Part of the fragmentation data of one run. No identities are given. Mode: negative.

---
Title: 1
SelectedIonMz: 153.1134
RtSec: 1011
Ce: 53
ions:
  153.114: 100
  91.973: 22
  84.908: 9
  75.078: 10
  50.931: 10

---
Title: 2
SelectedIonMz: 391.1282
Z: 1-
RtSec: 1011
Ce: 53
ions:
  391.129: 100
  217.028: 34
  146.088: 30
  145.100: 56
  132.993: 26
  103.922: 27
  87.926: 22
  83.029: 21

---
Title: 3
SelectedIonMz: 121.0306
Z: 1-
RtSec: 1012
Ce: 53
ions:
  94.031: 100
  91.977: 65
  83.389: 40

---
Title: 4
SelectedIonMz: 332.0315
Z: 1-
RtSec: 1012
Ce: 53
ions:
  257.382: 61
  218.249: 61
  130.533: 59
  108.180: 52
  91.974: 100
  80.826: 55
  78.172: 54
  68.034: 49

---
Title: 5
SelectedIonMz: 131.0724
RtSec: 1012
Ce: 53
ions:
  100.547: 59
  88.781: 70
  85.066: 100
  79.270: 62
  65.349: 59
  64.792: 55

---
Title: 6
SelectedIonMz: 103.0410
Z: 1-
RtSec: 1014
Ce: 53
ions:
  103.041: 58
  79.077: 18
  73.030: 37
  59.014: 100
  57.034: 43

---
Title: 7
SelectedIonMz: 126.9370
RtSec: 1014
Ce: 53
ions:
  124.438: 20
  119.202: 22
  96.790: 20
  83.816: 18
  82.947: 100
  79.776: 22
  61.598: 17
  55.342: 15
  52.387: 16

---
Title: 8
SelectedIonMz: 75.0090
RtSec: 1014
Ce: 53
ions:
  75.009: 100
  72.283: 7
  59.078: 6
  55.751: 6
  51.379: 6

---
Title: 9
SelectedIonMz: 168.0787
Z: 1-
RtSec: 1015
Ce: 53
ions:
  168.079: 100
  151.053: 27
  119.757: 21
  85.375: 21

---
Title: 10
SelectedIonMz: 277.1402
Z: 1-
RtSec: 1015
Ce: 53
ions:
  145.100: 100
  105.176: 17
  72.437: 17
  57.596: 18

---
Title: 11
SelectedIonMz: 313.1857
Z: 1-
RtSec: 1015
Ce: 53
ions:
  313.187: 50
  194.074: 16
  145.099: 100
  91.974: 23
  79.918: 14
  77.978: 13

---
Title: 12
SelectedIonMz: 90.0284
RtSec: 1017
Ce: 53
ions:
  90.028: 100
  88.012: 4
  58.992: 3
  51.529: 4
  50.370: 3

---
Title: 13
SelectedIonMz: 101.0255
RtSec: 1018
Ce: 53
ions:
  101.026: 80
  89.068: 53
  73.030: 100
  59.014: 76

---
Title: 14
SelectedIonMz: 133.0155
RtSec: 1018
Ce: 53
ions:
  115.005: 84
  72.922: 48
  71.014: 100
  55.922: 38

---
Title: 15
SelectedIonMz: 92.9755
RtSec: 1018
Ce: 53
ions:
  56.437: 100
  54.595: 90

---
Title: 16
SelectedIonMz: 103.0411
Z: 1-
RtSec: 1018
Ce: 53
ions:
  96.334: 50
  83.475: 46
  77.188: 43
  67.885: 51
  61.467: 43
  61.021: 48
  59.014: 100

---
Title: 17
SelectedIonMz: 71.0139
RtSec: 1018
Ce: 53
ions:
  71.014: 100
  57.151: 43

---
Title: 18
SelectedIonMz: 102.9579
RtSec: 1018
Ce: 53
ions:
  91.058: 19
  73.030: 35
  59.014: 100
  57.034: 41

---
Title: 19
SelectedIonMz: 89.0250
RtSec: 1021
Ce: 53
ions:
  89.025: 100
  87.009: 2
  71.014: 2

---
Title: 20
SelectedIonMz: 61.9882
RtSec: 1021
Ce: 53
ions:
  61.988: 100

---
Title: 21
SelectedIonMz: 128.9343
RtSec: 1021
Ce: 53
ions:
  98.678: 38
  84.944: 100
  72.159: 33
  66.116: 31

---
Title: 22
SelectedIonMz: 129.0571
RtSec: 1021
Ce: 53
ions:
  129.057: 54
  107.120: 29
  102.024: 35
  84.944: 100

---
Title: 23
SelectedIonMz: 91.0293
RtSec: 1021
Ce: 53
ions:
  91.030: 100
  85.814: 32
  66.556: 29
  55.246: 24

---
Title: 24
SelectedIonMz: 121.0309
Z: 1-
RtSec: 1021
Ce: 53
ions:
  121.031: 100
  98.087: 21
  91.974: 27
  75.879: 19

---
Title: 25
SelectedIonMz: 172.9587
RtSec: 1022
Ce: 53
ions:
  154.948: 100
  135.099: 5
  131.084: 49
  76.970: 18

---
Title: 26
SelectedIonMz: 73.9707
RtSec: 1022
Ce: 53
ions:
  68.602: 96
  62.627: 84
  60.491: 100
  58.820: 79
  51.464: 78

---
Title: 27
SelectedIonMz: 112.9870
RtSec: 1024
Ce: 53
ions:
  81.722: 4
  80.650: 4
  73.081: 4
  68.996: 100
  59.359: 3
  55.455: 3
  52.673: 4

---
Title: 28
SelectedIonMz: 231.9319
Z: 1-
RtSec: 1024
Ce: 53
ions:
  171.062: 51
  132.067: 46
  99.927: 100
  85.080: 46
  83.075: 45
  62.888: 51
  50.989: 36

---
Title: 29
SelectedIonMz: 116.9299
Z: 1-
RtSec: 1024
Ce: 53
ions:
  116.930: 75
  99.927: 100
  91.976: 31
  74.902: 17

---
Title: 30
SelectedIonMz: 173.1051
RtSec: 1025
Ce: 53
ions:
  154.948: 89
  131.084: 100
  123.111: 13
  93.038: 15
  76.970: 24
  73.033: 13
  68.947: 13

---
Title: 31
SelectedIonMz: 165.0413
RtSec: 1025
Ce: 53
ions:
  165.041: 84
  91.977: 61
  89.318: 62
  78.537: 61
  75.009: 100
  67.114: 79
  57.284: 62
  56.209: 64
  54.548: 54
  50.316: 62

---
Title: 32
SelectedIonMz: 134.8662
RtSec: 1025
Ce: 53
ions:
  134.866: 100
  113.978: 18
  75.009: 55
  72.994: 20

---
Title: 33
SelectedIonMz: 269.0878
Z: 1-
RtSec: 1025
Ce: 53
ions:
  262.898: 36
  217.988: 33
  195.191: 28
  194.060: 31
  91.975: 45
  89.025: 100
  56.980: 27
  56.940: 27

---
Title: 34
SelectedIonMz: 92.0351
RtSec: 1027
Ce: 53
ions:
  92.035: 100
  74.024: 4
  70.378: 3
  64.621: 3
  50.516: 3

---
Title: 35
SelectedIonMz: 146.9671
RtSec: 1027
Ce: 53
ions:
  126.979: 3
  102.950: 6
  89.025: 6
  87.926: 5
  87.009: 3
  61.988: 100

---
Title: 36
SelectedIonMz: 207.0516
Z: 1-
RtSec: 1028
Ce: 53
ions:
  161.046: 100
  141.264: 77
  77.919: 71
  65.437: 63
  59.866: 66
  58.482: 61
  53.435: 65
  51.022: 69

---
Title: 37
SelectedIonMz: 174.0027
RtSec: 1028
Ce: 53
ions:
  103.092: 5
  92.472: 6
  64.336: 5
  61.988: 100
  61.634: 5
  57.872: 6
  53.988: 5
  53.480: 5

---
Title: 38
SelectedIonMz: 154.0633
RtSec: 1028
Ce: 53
ions:
  154.063: 100
  137.038: 37
  136.895: 37
  125.028: 39
  98.894: 37
  93.047: 92
  83.015: 34

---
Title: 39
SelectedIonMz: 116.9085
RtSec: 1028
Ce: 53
ions:
  106.937: 23
  99.927: 100
  94.070: 23
  90.109: 22
  73.029: 43
  64.998: 23

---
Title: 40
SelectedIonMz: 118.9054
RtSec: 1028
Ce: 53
ions:
  96.987: 100
  73.055: 96
  70.893: 100
  52.691: 78
  52.368: 78

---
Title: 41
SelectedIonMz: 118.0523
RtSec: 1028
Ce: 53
ions:
  106.085: 46
  91.974: 39
  74.025: 100
  67.924: 40
  66.059: 33
  65.017: 37
  61.921: 32
  56.914: 37

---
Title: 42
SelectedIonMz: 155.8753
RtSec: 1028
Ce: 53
ions:
  155.876: 32
  109.511: 13
  99.238: 13
  64.281: 11
  64.185: 10
  62.776: 10
  57.976: 100
  54.587: 10
  52.134: 11

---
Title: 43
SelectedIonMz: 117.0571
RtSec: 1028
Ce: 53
ions:
  117.057: 47
  99.927: 100
  90.010: 32
  73.030: 57
  71.050: 35

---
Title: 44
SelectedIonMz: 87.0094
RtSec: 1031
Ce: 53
ions:
  87.009: 100
  76.195: 20
  63.965: 17
  61.883: 19
  54.560: 18

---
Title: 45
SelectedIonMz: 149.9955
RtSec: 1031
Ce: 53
ions:
  135.616: 90
  89.979: 84
  82.536: 100
  81.523: 93
  52.525: 68

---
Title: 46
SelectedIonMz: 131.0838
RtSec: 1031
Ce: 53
ions:
  131.084: 100
  91.975: 20
  85.067: 35

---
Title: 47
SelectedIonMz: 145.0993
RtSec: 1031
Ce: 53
ions:
  145.099: 100
  86.514: 18
  76.724: 16
  58.028: 17

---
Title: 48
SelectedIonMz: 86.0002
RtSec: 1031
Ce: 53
ions:
  86.000: 100
  56.371: 27
  55.614: 27

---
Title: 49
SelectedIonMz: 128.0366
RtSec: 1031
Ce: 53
ions:
  128.037: 100
  122.122: 45
  114.896: 40
  99.047: 74
  91.974: 43
  63.001: 35
  58.007: 43

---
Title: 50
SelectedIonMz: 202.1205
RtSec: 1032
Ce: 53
ions:
  202.121: 100
  130.606: 24
  95.326: 20
  92.837: 26
  59.468: 19
  54.955: 18

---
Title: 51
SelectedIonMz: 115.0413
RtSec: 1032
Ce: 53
ions:
  110.967: 77
  101.952: 100
  94.669: 84
  71.411: 73
  68.605: 87
  67.811: 68
  61.290: 74
  55.197: 67

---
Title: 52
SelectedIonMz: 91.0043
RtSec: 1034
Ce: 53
ions:
  84.410: 92
  70.970: 88
  59.478: 100
  55.803: 85

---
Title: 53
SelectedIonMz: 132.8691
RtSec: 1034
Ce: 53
ions:
  132.869: 100
  115.005: 32
  91.975: 33
  77.077: 25
  71.014: 45
  51.066: 22

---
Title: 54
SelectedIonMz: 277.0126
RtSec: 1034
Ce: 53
ions:
  249.017: 100
  187.019: 65
  145.100: 82
  135.937: 47
  91.975: 81
  51.981: 40

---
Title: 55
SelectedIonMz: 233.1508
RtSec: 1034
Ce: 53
ions:
  137.517: 89
  130.190: 92
  124.216: 90
  92.163: 84
  78.360: 100
  76.111: 85
  66.329: 93
  50.865: 71

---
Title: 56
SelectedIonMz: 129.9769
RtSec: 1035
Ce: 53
ions:
  102.210: 30
  92.476: 25
  63.439: 20
  61.988: 100
  50.752: 21

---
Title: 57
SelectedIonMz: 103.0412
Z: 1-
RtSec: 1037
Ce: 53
ions:
  103.041: 61
  91.974: 23
  73.030: 43
  59.014: 100
  57.034: 25

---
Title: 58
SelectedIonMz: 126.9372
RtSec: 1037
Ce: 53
ions:
  82.947: 100
  74.753: 16
  70.348: 16
  53.803: 17
  50.141: 15

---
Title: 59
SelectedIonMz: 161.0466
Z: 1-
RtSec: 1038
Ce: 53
ions:
  123.008: 97
  74.969: 83
  73.030: 100
  59.014: 97

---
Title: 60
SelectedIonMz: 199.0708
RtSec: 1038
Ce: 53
ions:
  191.051: 28
  163.953: 35
  131.084: 100
  80.904: 31

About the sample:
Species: Rattus norvegicus
Mass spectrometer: Thermo Q Exactive Orbitrap
Run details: dose: 15 mg/kg/day; health: control (group housed); treatment: fluoxetine; material: serum; time: 3 weeks treatment; chromatography: HILIC; SeQuant ZIC-HILIC (150 x 2.1mm,5um)
Title: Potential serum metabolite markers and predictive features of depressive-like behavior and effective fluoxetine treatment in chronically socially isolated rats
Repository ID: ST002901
